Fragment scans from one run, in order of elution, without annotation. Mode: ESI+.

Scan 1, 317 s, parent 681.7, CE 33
m/z,abundance
257.2,4
441.5,2
467.4,23
469.3,100
470.4,23
663.6,9
664.6,3

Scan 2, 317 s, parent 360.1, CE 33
m/z,abundance
162.9,18
342.2,15
342.9,100

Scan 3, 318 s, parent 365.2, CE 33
m/z,abundance
243.0,100
244.2,16
297.2,2
319.3,3
320.5,3
333.2,3
346.5,2
347.3,7

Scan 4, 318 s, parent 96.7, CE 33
m/z,abundance
95.9,100
97.0,15

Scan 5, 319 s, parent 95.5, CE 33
m/z,abundance
94.9,16
95.9,100

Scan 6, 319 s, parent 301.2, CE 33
m/z,abundance
170.8,6
245.2,100
246.1,11
255.3,3
283.3,6

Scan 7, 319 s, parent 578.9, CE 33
m/z,abundance
301.2,100

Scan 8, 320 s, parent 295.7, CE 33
m/z,abundance
137.0,6
227.0,77
231.3,4
233.0,23
241.1,4
250.8,13
259.2,8
263.3,10
267.2,5
275.2,3
276.3,18
277.2,100
278.2,12
279.3,6

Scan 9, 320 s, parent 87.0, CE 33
m/z,abundance
86.0,7
86.9,100

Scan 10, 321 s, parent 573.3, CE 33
m/z,abundance
293.2,68
294.3,100
295.2,11
301.2,39
383.6,13
455.5,13
504.8,14
528.6,11
537.4,15
540.6,11
541.4,15
554.7,18
555.7,29
556.6,17

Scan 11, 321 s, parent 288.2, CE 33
m/z,abundance
106.0,11
125.0,13
199.1,7
220.9,12
227.3,8
229.4,16
231.2,22
241.1,13
243.2,7
245.2,18
259.4,10
269.2,100
270.3,37
271.2,39

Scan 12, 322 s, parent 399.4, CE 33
m/z,abundance
198.9,28
299.2,100
300.2,6

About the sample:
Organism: Nicotiana tabacum
This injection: strain: White Burley; material: leaf; method: LC-MS positive ion mode, Thermo LTQ
Project: M-CMV infected Nicotiana tabacum
